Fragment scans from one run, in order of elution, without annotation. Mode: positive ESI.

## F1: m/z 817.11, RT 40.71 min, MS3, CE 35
strong (>30%): 694.957
medium (5-30%): 582.084 629.499 686.031 686.842 695.567 717.369 731.453 737.727 742.591 751.518 760.407 768.867
weak (<5%): 326.189 473.247 570.365 620.648 630.102 658.491 759.763 808.107 808.747

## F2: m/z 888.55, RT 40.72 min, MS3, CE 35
strong (>30%): 454.175 662.576 723.507 741.490 870.525 871.454
medium (5-30%): 324.115 341.080 515.642 550.138 567.388 645.562 689.342 706.566 860.648
weak (<5%): 305.233 409.424 532.297 695.445 705.240 740.326 853.148

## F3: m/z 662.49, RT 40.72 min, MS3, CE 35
strong (>30%): 497.434 515.490 645.548
medium (5-30%): 227.991 341.303 418.348 498.470 627.459 644.652
weak (<5%): 305.261 480.249 628.463

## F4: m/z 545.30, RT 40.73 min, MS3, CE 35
strong (>30%): 217.094 245.169 464.027
medium (5-30%): 218.062 228.154 244.527 246.058 298.034 326.209 358.295 458.979 471.231 473.377 489.613 495.569 501.711 507.413 512.735 527.879 529.992 533.435
weak (<5%): 516.350

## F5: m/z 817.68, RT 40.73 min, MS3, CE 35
strong (>30%): 695.219
medium (5-30%): 570.440 582.053 629.615 677.546 686.260 687.089 696.066 743.221 751.628 752.563 768.726 808.350
weak (<5%): 245.077 326.226 471.367 565.254 606.948 630.562 718.492 800.235

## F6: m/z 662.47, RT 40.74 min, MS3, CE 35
strong (>30%): 341.234 497.504 515.470 645.496
medium (5-30%): 270.476 305.486 404.724 418.447 469.323 480.269 498.665 603.585 644.518 646.556
weak (<5%): 278.497 421.409 446.266 627.444

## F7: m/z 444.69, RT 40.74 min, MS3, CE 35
strong (>30%): 341.257 401.374 435.512 436.322
medium (5-30%): 244.012 322.332 324.230 337.515 340.301 361.981 421.850 427.243 427.934
weak (<5%): 225.926 393.075 413.388 419.343

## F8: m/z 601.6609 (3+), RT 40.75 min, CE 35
strong (>30%): 545.212 817.241
weak (<5%): 546.141

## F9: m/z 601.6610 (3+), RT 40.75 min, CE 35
strong (>30%): 545.169 817.180

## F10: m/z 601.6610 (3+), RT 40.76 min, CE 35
strong (>30%): 545.306 817.273
medium (5-30%): 818.151

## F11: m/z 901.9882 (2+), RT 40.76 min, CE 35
strong (>30%): 817.171
medium (5-30%): 686.979 695.136 751.622 808.636 836.685 852.739 1063.607 1257.695 1388.810 1389.892
weak (<5%): 629.598 686.169 771.896 807.929

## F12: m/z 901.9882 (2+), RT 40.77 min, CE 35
strong (>30%): 817.208
medium (5-30%): 629.745 695.235 751.714 808.351 809.194 818.101 836.758 852.731 1063.633 1388.755 1389.855
weak (<5%): 687.176 740.370 772.139 887.461 1257.800 1428.728

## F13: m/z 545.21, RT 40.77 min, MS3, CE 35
strong (>30%): 217.182 245.090 463.837
medium (5-30%): 326.224 453.312 457.964 471.272 495.362 501.609 507.491 532.729 533.525
weak (<5%): 218.186 227.127 246.010 375.148 449.459 466.855 474.121 512.855

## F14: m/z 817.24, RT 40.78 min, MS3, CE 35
strong (>30%): 695.185 751.795
medium (5-30%): 629.627 686.053 686.823 717.342 743.168 768.735
weak (<5%): 542.364 774.485 808.250 809.050

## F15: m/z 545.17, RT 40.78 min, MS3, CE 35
strong (>30%): 217.126 245.201 463.716 507.495
medium (5-30%): 218.017 244.563 326.472 453.344 458.964 471.333 489.441 495.455 501.515 512.882 523.871 529.820
weak (<5%): 196.527 243.117 393.919 431.901 514.963 517.216

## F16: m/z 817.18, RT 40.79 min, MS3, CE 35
strong (>30%): 695.125
medium (5-30%): 629.589 686.412 687.111 751.649
weak (<5%): 375.227 570.666 677.631 717.178 721.554 731.403 760.975 808.669

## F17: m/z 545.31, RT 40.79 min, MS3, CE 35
strong (>30%): 217.211 245.138
medium (5-30%): 186.297 216.136 222.207 246.122 375.238 430.963 449.394 458.698 463.860 471.330 489.795 495.392 501.757 507.536 508.219 513.207 529.893 531.023 532.572 533.740

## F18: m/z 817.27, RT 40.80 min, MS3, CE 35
strong (>30%): 629.754 695.138
medium (5-30%): 686.424 687.164 696.129 717.495 731.469 742.713 751.486 752.231 760.542 768.691 799.672 808.018 808.764
weak (<5%): 473.219 582.227 638.672 718.675

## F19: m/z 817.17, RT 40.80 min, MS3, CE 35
strong (>30%): 695.116
medium (5-30%): 564.897 620.851 629.623 686.270 687.142 751.667 808.595
weak (<5%): 637.721 761.153 769.243

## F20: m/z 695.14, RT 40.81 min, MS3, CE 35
strong (>30%): 629.501 630.153 638.296 646.548 651.509 686.433
medium (5-30%): 227.124 326.198 374.266 375.135 444.912 471.489 504.496 556.501 564.346 581.886 582.584 602.538 620.907 625.030 639.048 669.005

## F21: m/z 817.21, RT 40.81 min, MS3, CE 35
strong (>30%): 695.170
medium (5-30%): 629.710 686.557 687.588 751.368 752.067 760.753 808.658
weak (<5%): 498.858 565.223 620.818 717.433 731.646 742.858 768.400

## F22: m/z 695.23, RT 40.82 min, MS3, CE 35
strong (>30%): 326.208 565.179 582.142 686.505
medium (5-30%): 227.062 281.257 327.265 357.347 358.377 530.385 562.927 583.100 602.282 603.675 620.586 621.507 629.405 630.053 639.416 647.084 658.421 676.773

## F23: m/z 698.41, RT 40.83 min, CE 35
strong (>30%): 567.312
medium (5-30%): 355.346 454.213 468.357 470.331 539.423 549.303 550.388 585.349 680.395
weak (<5%): 226.135 339.190 357.184 450.352 532.381

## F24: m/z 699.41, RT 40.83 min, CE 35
strong (>30%): 567.382 568.395
medium (5-30%): 355.329 454.261 468.260 470.321 539.392 540.433 549.439 550.401 585.449 680.420
weak (<5%): 226.131 339.299 357.297 469.252 471.475 488.352 681.522

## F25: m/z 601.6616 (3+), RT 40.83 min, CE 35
strong (>30%): 545.320 817.229
medium (5-30%): 818.068

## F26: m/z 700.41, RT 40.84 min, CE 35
strong (>30%): 568.347
medium (5-30%): 355.208 356.236 454.260 455.250 468.277 469.311 470.343 540.438 550.361 551.342 567.327 569.323 586.361 681.410
weak (<5%): 340.157 357.188 471.378 489.333 539.344 541.483

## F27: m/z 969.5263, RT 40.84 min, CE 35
strong (>30%): 643.387 723.389 805.371 822.468
medium (5-30%): 397.243 496.407 593.181 610.511 706.316 742.376
weak (<5%): 688.483 787.418 794.546 951.595

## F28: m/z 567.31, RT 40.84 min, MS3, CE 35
strong (>30%): 355.225 454.361 549.356 550.329
medium (5-30%): 226.201 339.221 357.212 405.058 435.055 438.095 450.250 452.410 453.250 468.338 532.315 539.365
weak (<5%): 338.134 340.249 342.254 436.496

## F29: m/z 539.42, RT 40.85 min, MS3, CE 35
strong (>30%): 468.343 522.420
medium (5-30%): 155.077 225.997 265.137 367.382 372.289 393.252 423.174 437.252 454.295 494.425 521.590
weak (<5%): 211.149 237.099 266.139 371.571 426.235 436.393 440.476 504.582

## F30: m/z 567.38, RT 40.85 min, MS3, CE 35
strong (>30%): 355.276 454.262 539.450 549.360 550.371
medium (5-30%): 226.170 339.216 357.305 405.089 422.247 435.141 438.158 450.105 452.315 453.190 468.468 522.327 531.853 532.513
weak (<5%): 321.227 321.916 340.252

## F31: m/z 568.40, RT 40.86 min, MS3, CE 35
strong (>30%): 540.404 550.276 551.427
medium (5-30%): 226.146 227.251 244.196 338.224 339.377 341.284 355.303 356.139 357.433 406.163 422.006 433.198 450.476 453.209 454.385 455.354 468.419 533.429 549.272

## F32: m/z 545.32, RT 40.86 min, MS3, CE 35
strong (>30%): 217.163 245.120
medium (5-30%): 225.025 227.139 243.949 246.109 263.410 375.178 430.487 463.804 471.137 472.161 490.043 492.446 501.328 507.234 530.087 533.362 533.966
weak (<5%): 218.296 449.814 532.381

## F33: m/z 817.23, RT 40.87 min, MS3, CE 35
strong (>30%): 694.985 695.638 751.640
medium (5-30%): 425.289 602.459 629.560 672.366 686.622 717.288 743.038 760.407 768.896 799.168 808.890
weak (<5%): 473.497 556.336 570.395 678.895 687.453 761.109 785.848 808.034

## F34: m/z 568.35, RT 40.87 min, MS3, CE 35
strong (>30%): 356.200 540.508 550.377 551.393
medium (5-30%): 226.085 227.166 339.156 340.351 355.249 357.157 436.413 438.026 439.139 451.393 453.200 454.220 455.410 469.461 522.400 533.315 539.528 549.463

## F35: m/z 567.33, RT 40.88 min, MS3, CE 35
strong (>30%): 454.165 539.447 549.353 550.398
medium (5-30%): 226.147 294.210 338.224 339.339 355.213 357.344 385.121 438.287 440.257 450.520 452.282 453.157 463.509 468.406 521.246 532.164
weak (<5%): 436.313 456.445

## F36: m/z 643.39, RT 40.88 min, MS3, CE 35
strong (>30%): 397.246 496.385
medium (5-30%): 284.160 365.236 369.176 468.321 478.374 625.378
weak (<5%): 300.219 379.284 450.537

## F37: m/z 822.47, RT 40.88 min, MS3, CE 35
strong (>30%): 805.504
medium (5-30%): 397.277 496.259 609.519 706.407 709.056 723.452 787.473 794.656 804.502
weak (<5%): 480.403 660.268 668.521 674.587 678.387 688.135 692.448 777.593

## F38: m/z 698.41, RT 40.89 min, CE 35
strong (>30%): 567.335
medium (5-30%): 355.353 454.327 468.339 470.300 539.403 549.321 550.335 585.346 680.386
weak (<5%): 226.051 339.228 357.218 452.963 488.308

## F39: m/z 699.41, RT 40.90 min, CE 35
strong (>30%): 567.328
medium (5-30%): 355.287 454.287 468.278 470.279 539.402 540.530 549.390 550.287 568.429 585.354 680.402
weak (<5%): 339.271 340.170 357.278 469.332 488.201 681.466

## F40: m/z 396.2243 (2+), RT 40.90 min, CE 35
strong (>30%): 322.252 387.301 452.214 608.400
medium (5-30%): 166.025 339.115 378.500 424.075 435.364 548.549
weak (<5%): 304.703 591.461

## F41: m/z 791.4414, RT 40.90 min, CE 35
strong (>30%): 644.459 662.516 773.545
medium (5-30%): 339.051 626.465 645.465 774.604
weak (<5%): 357.303 608.341 627.420

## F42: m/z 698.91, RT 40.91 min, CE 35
strong (>30%): 567.337
medium (5-30%): 355.245 454.336 468.269 470.361 539.364 549.300 550.301 568.347 585.373 680.388
weak (<5%): 226.120 339.234 357.297

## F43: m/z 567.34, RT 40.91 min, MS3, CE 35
strong (>30%): 355.160 539.409 549.343 550.351
medium (5-30%): 226.160 338.326 339.336 357.205 405.323 433.044 435.287 438.197 450.350 452.509 453.201 454.348 468.340 532.470
weak (<5%): 340.199 521.242 522.370 531.823

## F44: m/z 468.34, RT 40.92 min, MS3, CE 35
strong (>30%): 226.078 355.048 440.329 451.382
medium (5-30%): 209.070 223.233 240.198 241.131 258.179 304.041 321.381 339.131 353.261 371.169 399.004 433.594 450.294
weak (<5%): 180.974 198.239 243.014 368.315 405.320

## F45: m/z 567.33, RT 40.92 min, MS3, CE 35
strong (>30%): 355.189 454.337 539.446 549.307 550.402
medium (5-30%): 226.006 339.208 342.162 357.265 405.251 433.409 435.200 438.261 450.293 452.312 453.180 468.325 522.382 532.343
weak (<5%): 338.202 340.115 436.311

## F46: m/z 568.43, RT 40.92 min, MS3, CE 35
strong (>30%): 540.492 549.652 550.463 551.466
medium (5-30%): 226.148 339.319 340.488 343.162 355.338 356.320 357.291 358.306 434.113 435.881 437.228 439.385 452.447 453.352 454.327 455.316 533.466 539.667

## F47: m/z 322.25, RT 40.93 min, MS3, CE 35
strong (>30%): 305.216
medium (5-30%): 157.058 175.106 189.998 263.272 287.200 304.332
weak (<5%): 158.114 262.214

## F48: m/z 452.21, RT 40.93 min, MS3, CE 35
strong (>30%): 339.099 424.017
medium (5-30%): 407.042

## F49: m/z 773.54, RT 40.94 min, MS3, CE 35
strong (>30%): 626.450
medium (5-30%): 305.244 339.143 407.194 423.845 608.489 627.485 645.579 755.495 756.426
weak (<5%): 452.195 548.531 580.446 609.663 757.636

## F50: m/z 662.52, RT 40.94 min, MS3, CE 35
strong (>30%): 497.472 515.453 645.483
medium (5-30%): 322.314 341.405 418.364 480.428 498.566 593.538 600.729 627.378 644.610
weak (<5%): 270.697 305.184 366.450 376.183 400.261 419.149 435.310 469.395 479.300 628.480

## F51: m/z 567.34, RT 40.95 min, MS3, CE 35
strong (>30%): 355.208 539.457 549.306 550.344
medium (5-30%): 226.198 339.229 342.257 357.291 405.293 433.212 435.201 438.301 450.359 452.687 453.775 454.399 468.258 521.333 532.383
weak (<5%): 340.243 436.341 498.217

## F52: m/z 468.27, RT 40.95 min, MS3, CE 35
strong (>30%): 226.129 258.043 355.164 440.362 451.355
medium (5-30%): 209.160 243.030 321.225 339.207 353.388 371.269 381.375 405.409 422.237 439.758 450.264
weak (<5%): 192.876 211.057 304.435 399.250 423.242

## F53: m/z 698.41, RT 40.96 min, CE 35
strong (>30%): 567.348
medium (5-30%): 355.247 454.276 468.297 470.277 539.445 549.290 550.421 585.362 680.393
weak (<5%): 226.050 357.252 488.381

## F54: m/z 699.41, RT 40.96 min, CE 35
strong (>30%): 567.348
medium (5-30%): 355.201 454.289 468.298 470.365 539.403 540.475 549.365 550.346 568.408 585.373 680.395
weak (<5%): 357.231 450.354 469.306 488.318

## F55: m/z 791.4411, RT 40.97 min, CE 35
strong (>30%): 644.446 662.533 773.547
medium (5-30%): 339.055 626.423 774.509
weak (<5%): 357.289 515.468 608.439 645.535

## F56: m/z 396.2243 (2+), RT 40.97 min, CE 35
strong (>30%): 322.232 387.322 452.158 608.493
medium (5-30%): 166.105 339.065 378.382 424.029 435.333 548.494
weak (<5%): 304.720 311.065 364.318

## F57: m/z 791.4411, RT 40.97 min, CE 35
strong (>30%): 626.480 644.492 662.496 773.548 774.488
medium (5-30%): 627.445 645.481 663.535 775.617
weak (<5%): 339.093 357.166 452.250 756.432

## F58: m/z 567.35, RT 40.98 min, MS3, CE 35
strong (>30%): 355.206 454.362 539.450 549.344 550.404
medium (5-30%): 226.165 338.638 339.349 340.230 342.443 357.290 405.196 433.201 435.178 438.267 450.252 452.512 453.258 468.483 521.420 532.273
weak (<5%): 321.539

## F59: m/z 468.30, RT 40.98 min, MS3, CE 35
strong (>30%): 226.211 321.333 355.175 371.249 440.376 450.518 451.377
medium (5-30%): 208.984 225.484 240.334 243.240 257.973 304.080 337.359 339.441 353.219 381.235 405.107
weak (<5%): 241.230 270.282 357.425 432.391

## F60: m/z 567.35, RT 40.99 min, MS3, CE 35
strong (>30%): 355.221 539.448 549.325 550.319
medium (5-30%): 226.061 339.251 340.346 342.357 357.315 405.133 434.974 438.269 450.267 452.315 453.214 454.334 468.405 532.364
weak (<5%): 338.192 433.224 470.101 522.192

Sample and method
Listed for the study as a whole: food metagenome, blank sample
Acquired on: LTQ-FT (Thermo Fisher Scientific)
Sample: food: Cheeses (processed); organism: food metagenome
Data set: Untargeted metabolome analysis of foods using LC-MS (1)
